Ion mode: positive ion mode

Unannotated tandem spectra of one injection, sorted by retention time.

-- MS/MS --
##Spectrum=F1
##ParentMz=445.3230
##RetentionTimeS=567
#MZ|I
91.058|34
93.075|84
105.076|100
117.075|38
119.090|47
129.076|35
131.092|52
133.109|35
145.106|98
157.108|35
169.105|52
183.122|59
195.123|47
197.140|58

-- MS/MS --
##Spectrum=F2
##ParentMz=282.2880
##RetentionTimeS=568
#MZ|I
69.074|63
77.043|41
79.059|44
81.073|37
83.090|93
91.058|49
93.075|100
95.089|93
97.070|36
97.107|72
100.079|73
105.077|41
107.091|73
111.087|35

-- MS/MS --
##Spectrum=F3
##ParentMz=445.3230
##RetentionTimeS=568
#MZ|I
91.058|66
93.075|59
105.075|63
117.075|37
119.091|58
131.092|65
133.106|45
143.091|42
145.107|100
155.090|34
157.105|43
159.123|35
183.125|49
197.138|41

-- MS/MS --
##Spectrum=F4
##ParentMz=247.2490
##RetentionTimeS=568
#MZ|I
77.041|11
93.068|9
107.059|23
107.095|12
117.021|7
119.005|9
124.093|100
134.106|9
148.094|18
160.979|10
162.976|13
165.073|17
191.006|14
191.019|10

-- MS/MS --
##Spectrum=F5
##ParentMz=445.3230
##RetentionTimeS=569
#MZ|I
91.059|56
93.074|52
105.074|74
117.076|35
119.091|53
131.092|63
133.105|53
143.091|100
145.106|88
155.092|42
159.122|57
169.111|33
183.123|36
195.125|49

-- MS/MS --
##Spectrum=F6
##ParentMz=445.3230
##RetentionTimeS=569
#MZ|I
91.057|63
93.073|74
105.075|99
117.075|73
119.089|45
131.091|67
133.106|47
143.091|76
145.108|100
169.108|49
171.124|53
181.110|45
185.142|43
195.123|59

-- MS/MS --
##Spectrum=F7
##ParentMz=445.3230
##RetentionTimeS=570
#MZ|I
91.059|72
93.075|50
95.090|48
105.075|95
117.073|49
119.091|58
131.091|60
133.106|58
143.092|77
145.107|100
157.109|51
171.123|54
195.121|70
197.141|49

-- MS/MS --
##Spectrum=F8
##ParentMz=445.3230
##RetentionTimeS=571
#MZ|I
91.059|53
93.074|69
105.075|100
107.089|43
119.090|64
129.076|39
131.090|70
133.107|47
143.091|50
145.108|91
147.118|42
171.122|43
183.124|62
195.125|52

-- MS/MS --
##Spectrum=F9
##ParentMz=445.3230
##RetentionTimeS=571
#MZ|I
91.059|62
93.074|54
95.090|60
105.074|100
107.091|65
119.091|43
131.091|49
143.090|73
145.107|71
167.093|41
169.106|52
171.124|39
183.126|44
195.123|43

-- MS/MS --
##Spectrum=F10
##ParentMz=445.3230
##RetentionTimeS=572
#MZ|I
91.059|74
93.074|85
95.091|41
105.074|100
119.089|47
131.091|90
133.105|66
143.091|46
145.107|82
157.109|53
159.123|52
169.108|45
185.142|40
221.142|44

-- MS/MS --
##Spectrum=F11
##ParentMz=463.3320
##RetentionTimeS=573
#MZ|I
91.059|69
93.074|50
95.087|65
105.074|100
107.091|62
119.091|75
129.076|58
131.094|56
143.089|66
145.109|70
155.092|47
171.121|82
183.122|65
185.142|52

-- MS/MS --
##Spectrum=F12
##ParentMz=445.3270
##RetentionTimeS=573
#MZ|I
79.058|47
91.060|63
93.075|74
95.091|56
105.075|100
107.091|68
117.077|46
119.092|68
131.090|57
143.091|54
145.106|83
157.108|49
183.124|55
185.139|59

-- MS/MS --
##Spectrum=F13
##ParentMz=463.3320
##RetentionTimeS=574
#MZ|I
91.060|63
93.074|41
105.075|100
107.092|31
119.091|46
129.076|34
131.090|35
133.109|34
143.090|62
145.107|87
159.125|38
183.124|42
185.141|50
199.158|33

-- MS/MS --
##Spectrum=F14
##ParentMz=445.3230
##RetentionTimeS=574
#MZ|I
91.059|68
93.074|51
95.089|53
105.073|100
117.076|40
119.091|44
131.090|86
143.091|63
145.107|67
155.093|40
157.108|49
169.108|56
173.139|36
183.124|48

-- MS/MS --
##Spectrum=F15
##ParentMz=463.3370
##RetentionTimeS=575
#MZ|I
91.058|81
93.075|51
105.076|100
117.076|51
119.091|80
131.090|81
143.091|53
145.108|95
147.121|49
157.109|53
159.125|63
169.106|51
171.126|54
197.139|50

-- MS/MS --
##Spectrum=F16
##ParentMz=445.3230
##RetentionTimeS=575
#MZ|I
91.060|80
93.074|44
95.089|55
105.075|100
107.092|49
119.091|80
131.092|71
143.092|59
145.109|88
155.091|48
169.106|60
171.120|57
183.123|59
197.137|51

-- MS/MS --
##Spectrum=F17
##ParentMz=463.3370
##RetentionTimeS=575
#MZ|I
91.058|83
93.073|67
95.092|58
105.075|99
119.090|100
131.092|71
143.090|97
145.107|98
159.124|67
169.107|47
171.124|64
183.126|49
185.141|52
197.139|45

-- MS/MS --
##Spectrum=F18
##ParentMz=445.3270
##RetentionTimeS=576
#MZ|I
91.059|77
93.074|52
105.074|100
107.091|40
119.090|55
131.091|63
133.107|52
143.090|77
145.106|63
155.093|47
157.108|41
169.108|58
183.123|46
185.142|53

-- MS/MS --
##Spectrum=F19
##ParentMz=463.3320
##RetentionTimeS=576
#MZ|I
91.057|90
95.091|53
105.075|92
107.090|84
119.091|92
131.091|68
143.090|100
145.105|88
147.119|55
183.123|50
195.126|53
196.128|43
197.139|52
223.156|67

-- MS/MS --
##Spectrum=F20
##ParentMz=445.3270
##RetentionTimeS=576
#MZ|I
91.058|40
93.075|73
95.089|38
105.074|100
119.091|44
121.105|37
131.090|76
133.107|35
143.088|62
145.107|73
169.108|45
181.107|40
183.123|36
197.140|37

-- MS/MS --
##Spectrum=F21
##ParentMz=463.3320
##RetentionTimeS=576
#MZ|I
79.059|46
91.059|91
93.075|76
105.074|100
107.091|48
129.074|50
133.106|49
143.091|57
145.107|88
157.107|39
159.121|72
183.124|63
185.142|58
199.154|36

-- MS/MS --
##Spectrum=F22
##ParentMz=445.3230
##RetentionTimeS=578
#MZ|I
91.058|51
93.074|59
95.091|40
105.076|79
107.090|44
119.090|33
121.106|31
131.091|62
141.074|43
143.091|50
145.107|100
169.108|38
171.124|58
209.139|33

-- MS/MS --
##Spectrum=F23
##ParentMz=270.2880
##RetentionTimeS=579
#MZ|I
83.063|8
86.065|10
88.083|11
102.094|32
116.112|17
117.074|8
144.142|7
157.076|6
176.064|8
203.073|12
214.223|6
231.118|9
252.281|11
270.287|100

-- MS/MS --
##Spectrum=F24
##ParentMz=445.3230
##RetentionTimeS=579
#MZ|I
91.057|42
93.075|42
95.090|29
105.074|45
107.091|40
117.074|30
119.091|36
131.091|41
133.107|31
143.091|58
145.106|100
157.105|32
159.121|38
183.123|50

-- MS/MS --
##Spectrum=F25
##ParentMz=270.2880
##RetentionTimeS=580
#MZ|I
102.097|15
116.109|29
119.885|5
124.088|23
128.107|10
134.116|6
135.050|10
165.982|5
172.178|6
180.089|6
230.136|7
241.157|5
258.198|6
270.286|100

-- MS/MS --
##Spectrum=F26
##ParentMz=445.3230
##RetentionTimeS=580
#MZ|I
91.059|58
93.074|53
105.076|67
107.090|40
117.073|50
119.089|49
131.090|72
133.106|43
145.107|100
155.089|44
157.109|44
159.121|39
169.108|52
183.123|45

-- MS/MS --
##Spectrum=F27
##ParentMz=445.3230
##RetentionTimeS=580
#MZ|I
91.058|62
93.076|34
105.074|100
117.073|28
119.088|67
131.092|38
133.104|42
143.093|61
145.107|65
171.124|52
181.108|28
185.139|33
209.139|29
211.153|34

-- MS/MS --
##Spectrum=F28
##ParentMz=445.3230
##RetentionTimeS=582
#MZ|I
91.059|71
93.074|51
95.090|45
105.076|100
107.089|44
119.090|48
131.090|94
145.106|95
157.109|49
159.123|53
169.108|44
171.122|53
183.125|66
195.125|38

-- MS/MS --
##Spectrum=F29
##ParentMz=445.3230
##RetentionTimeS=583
#MZ|I
91.058|71
93.075|46
105.075|100
107.091|30
117.074|36
119.088|46
129.075|34
131.092|38
143.092|37
145.107|79
155.091|31
157.109|40
183.123|32
195.122|49

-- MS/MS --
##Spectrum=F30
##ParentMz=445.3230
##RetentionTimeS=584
#MZ|I
91.059|77
93.074|86
105.075|95
107.090|98
119.090|98
129.075|58
131.090|92
133.107|66
143.090|100
145.109|90
157.107|67
159.122|57
171.122|61
183.124|74

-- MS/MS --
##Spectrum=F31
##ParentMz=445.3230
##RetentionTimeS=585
#MZ|I
91.058|63
93.075|64
105.076|99
107.090|38
117.075|36
119.091|48
131.092|70
133.107|38
143.094|37
145.107|100
157.107|43
169.108|42
183.122|42
195.124|36

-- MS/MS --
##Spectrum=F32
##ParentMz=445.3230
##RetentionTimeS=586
#MZ|I
91.059|87
93.075|84
105.074|100
107.091|66
117.075|43
119.092|94
131.089|79
143.091|95
145.109|82
155.091|45
157.106|45
167.089|50
181.104|49
183.124|65

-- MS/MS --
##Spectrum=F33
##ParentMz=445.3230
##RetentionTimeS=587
#MZ|I
91.058|70
93.075|86
95.089|63
105.075|100
107.089|69
119.090|83
131.090|90
143.093|69
145.107|77
157.106|77
159.123|65
169.105|71
183.123|74
185.139|66

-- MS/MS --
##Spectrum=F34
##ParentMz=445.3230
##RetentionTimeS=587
#MZ|I
91.058|77
93.074|88
95.089|100
105.076|97
119.091|60
131.092|98
143.089|86
145.108|73
147.124|56
159.124|63
167.092|44
169.109|44
183.123|46
195.120|47

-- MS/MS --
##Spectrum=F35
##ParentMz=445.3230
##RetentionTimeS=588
#MZ|I
91.059|66
93.074|56
95.089|58
105.075|100
119.092|44
131.091|34
133.105|33
143.092|43
145.107|79
155.092|49
157.108|39
169.106|55
195.122|48
197.139|32

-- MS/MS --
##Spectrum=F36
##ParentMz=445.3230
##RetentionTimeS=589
#MZ|I
91.059|52
93.075|60
105.075|100
107.088|45
119.091|55
131.093|63
143.091|39
145.105|69
157.104|29
169.105|31
171.123|30
183.125|39
195.124|36
211.154|29

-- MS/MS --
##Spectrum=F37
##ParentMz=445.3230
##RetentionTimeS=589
#MZ|I
91.060|100
93.073|51
105.074|83
107.091|47
119.089|52
129.076|47
131.092|61
133.109|49
143.090|59
145.105|86
157.107|47
159.122|47
169.107|54
183.122|49

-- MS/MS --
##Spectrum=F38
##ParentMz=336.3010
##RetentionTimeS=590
#MZ|I
72.051|100
79.056|26
81.075|83
91.058|34
93.074|49
93.087|33
95.091|55
105.077|44
107.090|27
109.070|43
119.090|33
143.090|27
157.106|25
165.136|94

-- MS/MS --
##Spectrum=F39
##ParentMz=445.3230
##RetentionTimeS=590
#MZ|I
91.058|76
93.076|47
95.090|39
105.074|100
119.090|96
129.074|42
131.091|83
143.090|42
145.106|81
159.122|43
169.106|59
183.125|46
185.143|52
195.125|41

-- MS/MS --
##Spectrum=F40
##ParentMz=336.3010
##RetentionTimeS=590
#MZ|I
67.056|41
71.090|25
72.048|56
77.044|30
79.060|32
81.074|56
91.059|30
93.073|59
95.091|64
105.078|27
107.091|25
109.070|62
109.106|36
165.134|100

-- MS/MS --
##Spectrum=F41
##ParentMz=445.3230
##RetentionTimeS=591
#MZ|I
91.059|71
93.076|50
105.075|100
107.091|44
119.091|53
128.067|38
131.090|50
133.107|41
143.090|51
145.107|85
155.092|42
183.123|36
195.125|45
211.155|35

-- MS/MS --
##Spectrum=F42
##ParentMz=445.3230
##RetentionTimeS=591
#MZ|I
91.059|90
93.074|50
95.091|42
105.075|100
117.076|41
119.090|34
131.092|75
143.093|57
145.107|100
155.091|39
169.105|40
183.122|65
185.139|35
195.124|48

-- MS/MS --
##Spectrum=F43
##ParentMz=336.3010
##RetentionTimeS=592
#MZ|I
69.072|37
72.047|35
77.043|34
79.060|45
81.073|72
83.090|24
91.060|42
93.071|32
95.089|100
97.105|22
107.094|43
109.068|36
159.121|24
165.137|28

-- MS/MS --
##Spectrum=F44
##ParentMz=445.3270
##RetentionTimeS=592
#MZ|I
91.058|88
93.074|60
95.090|50
105.075|100
107.090|40
117.075|43
119.090|45
129.074|48
131.091|77
143.093|46
145.107|76
155.093|49
171.122|47
209.137|43

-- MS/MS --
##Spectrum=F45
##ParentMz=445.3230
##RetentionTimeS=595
#MZ|I
91.059|60
93.074|46
105.075|78
107.091|49
117.075|53
129.075|60
131.091|100
133.108|35
143.091|51
145.108|79
157.108|38
169.108|35
171.122|42
209.141|43

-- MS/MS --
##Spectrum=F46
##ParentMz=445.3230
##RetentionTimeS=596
#MZ|I
81.073|40
91.059|64
93.072|52
105.075|100
117.075|49
119.089|61
131.093|43
143.093|46
145.107|81
159.124|46
169.108|50
171.125|46
183.125|46
209.140|40

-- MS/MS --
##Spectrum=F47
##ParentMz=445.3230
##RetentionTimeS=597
#MZ|I
91.059|82
93.075|58
105.074|89
107.090|65
119.090|60
131.093|88
133.107|51
143.091|51
145.106|100
157.108|50
159.122|52
173.139|44
195.123|66
197.140|50

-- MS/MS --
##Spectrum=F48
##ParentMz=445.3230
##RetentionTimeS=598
#MZ|I
91.059|82
93.073|76
105.073|100
107.091|49
119.090|60
131.093|71
133.107|58
143.091|63
145.110|100
147.120|54
157.106|56
159.125|43
171.125|59
197.141|43

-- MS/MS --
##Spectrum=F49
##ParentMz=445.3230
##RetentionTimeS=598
#MZ|I
91.059|79
93.073|100
105.075|81
107.093|44
117.075|51
119.090|58
121.105|44
131.090|64
143.093|63
145.107|80
157.107|48
169.105|45
183.121|70
197.140|56

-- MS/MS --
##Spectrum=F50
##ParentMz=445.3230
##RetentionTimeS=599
#MZ|I
91.059|66
93.075|49
105.074|86
107.090|49
119.089|84
128.068|43
131.092|55
133.106|53
143.089|55
145.107|100
157.107|50
169.109|39
183.126|41
197.139|45

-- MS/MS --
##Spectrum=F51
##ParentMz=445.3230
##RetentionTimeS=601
#MZ|I
91.059|92
93.076|70
105.075|98
119.089|43
131.092|78
133.106|67
143.091|51
145.106|100
157.107|55
185.138|45
195.125|50
235.160|47
305.991|40
390.085|80

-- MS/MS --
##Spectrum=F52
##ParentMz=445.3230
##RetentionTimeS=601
#MZ|I
91.059|67
93.075|59
105.074|100
117.078|35
119.091|60
131.091|73
133.105|41
143.090|51
145.106|60
157.108|44
195.123|49
197.140|35
292.983|37
390.090|56

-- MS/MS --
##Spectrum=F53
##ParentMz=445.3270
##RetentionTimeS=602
#MZ|I
91.059|62
93.074|80
105.074|78
119.089|62
131.091|72
143.091|50
145.107|70
159.121|49
183.122|39
197.142|39
292.986|72
305.992|51
390.093|100
406.122|44

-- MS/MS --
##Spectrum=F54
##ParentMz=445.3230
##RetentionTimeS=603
#MZ|I
91.060|36
93.075|36
105.074|72
131.092|39
143.090|41
145.107|52
155.094|29
157.106|29
171.122|27
209.135|28
292.985|43
305.994|36
390.088|100
406.118|34

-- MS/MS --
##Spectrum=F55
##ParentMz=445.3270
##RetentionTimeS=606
#MZ|I
91.059|92
93.074|90
105.075|97
117.075|47
119.088|52
131.092|68
143.090|100
145.107|65
157.109|69
169.109|47
183.123|72
185.140|49
195.123|59
390.085|69

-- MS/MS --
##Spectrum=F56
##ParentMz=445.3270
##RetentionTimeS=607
#MZ|I
91.059|69
93.075|39
105.075|100
119.091|33
131.090|76
143.092|54
145.107|78
155.090|34
157.107|53
159.124|34
169.107|46
183.125|49
195.125|49
390.086|32

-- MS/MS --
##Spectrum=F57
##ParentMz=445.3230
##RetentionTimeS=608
#MZ|I
91.057|85
93.075|78
105.075|85
117.076|64
119.092|80
131.091|67
133.106|63
143.091|67
145.107|100
147.123|57
157.107|48
169.111|54
183.123|59
185.141|51

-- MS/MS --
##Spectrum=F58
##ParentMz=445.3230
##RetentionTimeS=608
#MZ|I
91.059|60
93.075|60
105.075|100
107.089|34
119.092|42
131.091|50
143.092|38
145.106|71
157.108|39
169.108|50
171.123|47
181.108|31
183.123|36
195.123|48

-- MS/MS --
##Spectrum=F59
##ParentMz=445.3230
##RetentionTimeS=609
#MZ|I
91.059|45
93.075|50
95.090|31
105.076|88
117.076|29
119.091|31
131.093|44
133.107|43
143.092|100
145.107|43
157.107|38
159.123|32
183.124|39
197.144|31

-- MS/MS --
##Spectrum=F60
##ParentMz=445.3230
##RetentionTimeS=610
#MZ|I
91.057|50
93.075|67
95.089|50
105.075|100
107.091|51
119.091|73
131.091|54
143.091|85
145.107|100
155.090|63
157.107|50
181.106|54
183.124|60
195.125|50

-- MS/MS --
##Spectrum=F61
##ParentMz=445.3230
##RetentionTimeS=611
#MZ|I
91.059|77
93.075|67
95.091|43
105.075|100
107.090|46
119.091|48
129.075|40
131.091|84
143.091|66
145.107|94
159.122|37
169.107|38
181.109|47
195.123|45

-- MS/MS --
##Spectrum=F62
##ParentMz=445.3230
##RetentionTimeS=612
#MZ|I
91.059|61
93.073|78
95.090|38
105.074|100
107.089|52
117.074|55
119.090|51
131.092|49
133.105|40
143.089|69
145.107|84
157.107|50
169.109|36
209.138|34

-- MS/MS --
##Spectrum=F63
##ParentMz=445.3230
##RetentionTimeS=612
#MZ|I
91.059|65
93.075|82
95.091|40
105.074|100
119.091|57
131.091|55
133.106|41
143.089|66
145.108|96
169.109|42
171.122|47
183.124|44
185.137|37
195.125|39

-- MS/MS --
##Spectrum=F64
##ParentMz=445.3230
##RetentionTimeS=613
#MZ|I
91.059|50
93.075|71
105.075|100
107.091|39
117.073|44
119.089|77
133.108|54
143.093|39
145.108|82
155.093|48
159.121|43
171.122|44
197.139|43
209.138|45

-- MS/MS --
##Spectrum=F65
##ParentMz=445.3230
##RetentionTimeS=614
#MZ|I
91.058|65
93.075|81
95.089|50
105.075|89
107.093|43
117.076|47
131.092|63
143.092|49
145.106|100
155.091|48
157.107|55
159.122|50
185.140|57
195.127|44

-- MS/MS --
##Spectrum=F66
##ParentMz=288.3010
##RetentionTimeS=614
#MZ|I
67.056|21
70.065|7
71.075|16
88.080|100
94.067|6
102.093|12
106.097|16
118.057|6
121.107|7
143.097|6
270.291|10
271.292|6
271.956|15
288.297|27

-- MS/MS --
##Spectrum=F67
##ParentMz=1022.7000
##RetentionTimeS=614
#MZ|I
86.100|75
199.187|69
201.128|43
227.182|100
229.129|40
328.197|71
338.244|87
342.218|38
356.253|90
441.283|73
451.335|43
469.342|76
582.419|36
685.472|36

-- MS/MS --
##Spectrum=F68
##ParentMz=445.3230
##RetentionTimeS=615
#MZ|I
91.058|56
93.074|79
95.089|44
105.074|89
117.074|44
119.091|67
131.092|62
133.107|44
143.092|57
145.107|100
155.092|47
171.121|55
183.124|44
197.139|44

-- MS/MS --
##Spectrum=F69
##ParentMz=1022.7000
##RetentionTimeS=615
#MZ|I
199.188|58
201.131|33
227.183|86
229.127|36
328.198|33
338.242|100
342.212|55
356.255|98
395.275|33
441.283|70
442.283|33
451.330|34
469.345|46
582.429|29

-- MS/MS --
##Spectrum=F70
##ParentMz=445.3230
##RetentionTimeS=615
#MZ|I
91.058|49
93.075|37
105.074|100
117.074|38
119.089|36
131.090|66
133.107|35
143.093|48
145.106|59
155.090|43
157.109|33
171.122|44
183.125|43
197.133|37

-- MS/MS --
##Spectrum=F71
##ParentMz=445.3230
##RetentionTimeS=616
#MZ|I
91.060|73
93.075|81
105.074|100
107.090|53
119.091|71
131.090|70
133.107|52
143.092|67
145.105|92
155.091|48
157.107|58
181.104|46
183.122|54
207.126|40

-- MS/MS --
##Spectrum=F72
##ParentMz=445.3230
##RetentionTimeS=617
#MZ|I
91.059|61
93.074|100
95.091|43
105.075|99
107.091|65
119.090|66
129.076|42
131.092|57
133.109|50
143.091|61
145.107|94
169.107|44
171.124|43
209.139|59

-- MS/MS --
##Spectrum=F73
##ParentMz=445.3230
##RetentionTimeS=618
#MZ|I
91.058|58
93.074|51
95.089|32
105.075|100
119.092|52
131.091|91
133.105|38
143.091|38
145.106|73
155.092|53
157.105|52
171.124|34
183.124|45
185.136|31

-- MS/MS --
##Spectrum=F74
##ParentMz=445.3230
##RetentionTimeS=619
#MZ|I
91.058|63
93.073|90
95.091|72
105.074|100
107.090|49
117.075|50
119.090|65
131.091|55
145.107|96
155.089|52
157.107|49
159.122|71
171.124|58
181.107|54

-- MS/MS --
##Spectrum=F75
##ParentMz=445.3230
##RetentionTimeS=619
#MZ|I
91.059|79
93.074|50
105.076|100
107.091|44
119.090|73
131.091|70
133.105|42
143.091|60
145.107|77
155.092|45
157.109|77
169.107|38
183.125|46
195.124|40

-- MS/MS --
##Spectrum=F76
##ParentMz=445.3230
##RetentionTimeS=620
#MZ|I
91.058|94
93.075|96
105.075|100
107.090|45
117.073|42
119.091|55
131.090|69
133.108|52
143.093|64
145.106|77
155.092|45
183.124|63
185.141|56
195.122|50

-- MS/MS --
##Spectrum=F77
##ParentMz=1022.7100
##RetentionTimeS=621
#MZ|I
86.101|56
199.188|80
201.130|59
227.184|92
229.127|35
245.193|32
328.196|67
338.242|100
342.214|36
356.256|83
441.284|51
451.330|50
469.340|82
582.429|27

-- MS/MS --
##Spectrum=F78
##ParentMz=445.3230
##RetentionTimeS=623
#MZ|I
91.059|88
93.074|91
95.091|49
105.074|100
107.090|50
117.073|49
119.089|71
131.091|84
133.106|54
145.106|74
157.107|86
159.123|64
183.125|50
195.124|48

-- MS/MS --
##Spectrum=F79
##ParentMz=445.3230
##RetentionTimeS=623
#MZ|I
91.058|50
93.074|43
105.074|100
117.077|41
119.089|40
131.091|63
133.105|39
143.090|60
145.108|77
157.107|46
159.124|48
169.107|48
181.109|47
195.123|68

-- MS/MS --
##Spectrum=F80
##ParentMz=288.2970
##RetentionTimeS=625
#MZ|I
67.060|9
70.068|11
88.080|100
89.079|8
102.096|12
106.085|13
106.094|25
131.092|8
142.087|12
167.075|11
167.090|14
176.069|8
179.014|8
183.820|9

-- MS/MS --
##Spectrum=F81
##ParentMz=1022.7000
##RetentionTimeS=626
#MZ|I
86.101|47
199.188|56
201.130|37
227.183|83
229.126|31
328.197|50
338.242|100
342.212|43
356.253|81
441.285|60
451.329|45
469.341|62
582.429|30
685.469|37

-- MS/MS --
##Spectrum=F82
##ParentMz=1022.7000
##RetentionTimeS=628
#MZ|I
86.101|53
199.187|61
201.129|29
227.183|80
229.127|36
245.196|29
328.198|48
338.242|98
342.212|44
356.254|100
441.284|80
451.334|39
469.340|79
685.468|38

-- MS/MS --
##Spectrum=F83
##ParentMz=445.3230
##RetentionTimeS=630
#MZ|I
91.059|61
93.075|61
105.075|100
117.076|53
119.091|70
131.091|54
133.106|47
143.091|73
145.108|83
155.092|48
159.124|60
181.110|42
183.123|57
195.122|46

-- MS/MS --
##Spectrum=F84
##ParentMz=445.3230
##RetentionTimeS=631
#MZ|I
81.075|43
91.059|44
93.075|56
95.091|39
105.074|84
117.075|49
119.092|61
131.089|43
133.106|39
143.091|62
145.107|100
155.090|36
169.109|55
171.123|38

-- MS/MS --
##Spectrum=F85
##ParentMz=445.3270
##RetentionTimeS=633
#MZ|I
91.058|41
93.074|42
105.075|100
107.092|33
119.090|46
131.092|45
133.107|53
143.091|57
145.106|40
157.108|39
169.107|30
171.122|30
197.140|25
223.156|26

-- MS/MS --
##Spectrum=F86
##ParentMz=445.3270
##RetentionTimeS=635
#MZ|I
91.058|73
95.090|32
105.075|100
107.088|33
117.075|32
119.090|61
131.090|71
143.092|57
145.108|47
147.124|37
157.107|32
169.109|45
183.124|41
185.139|38

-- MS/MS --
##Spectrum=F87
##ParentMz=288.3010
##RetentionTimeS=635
#MZ|I
67.058|17
70.067|41
71.067|8
88.080|100
106.089|59
107.066|10
138.953|27
146.073|7
150.087|16
158.968|7
191.099|8
247.165|12
270.285|24
288.298|34

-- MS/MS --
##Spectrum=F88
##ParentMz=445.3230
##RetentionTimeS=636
#MZ|I
91.060|69
93.074|78
105.075|86
117.076|38
119.089|56
121.106|46
129.074|41
131.090|100
133.106|51
143.095|52
145.107|96
157.105|54
167.091|46
183.123|52

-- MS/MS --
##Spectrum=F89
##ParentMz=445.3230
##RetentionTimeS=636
#MZ|I
91.059|40
93.074|63
95.088|36
105.073|82
119.090|42
131.089|52
133.105|32
143.092|44
145.108|100
155.092|32
157.108|36
183.126|32
185.143|34
197.140|33

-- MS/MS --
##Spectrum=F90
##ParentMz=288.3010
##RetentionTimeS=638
#MZ|I
70.069|29
88.079|100
102.097|32
106.088|75
178.971|12
184.057|8
184.953|13
192.096|19
196.981|8
206.020|10
207.011|9
211.151|11
282.857|16
288.298|38

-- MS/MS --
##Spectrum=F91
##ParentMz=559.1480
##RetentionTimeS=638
#MZ|I
154.127|1
164.936|1
209.035|1
228.066|1
268.018|1
476.335|1
559.149|100
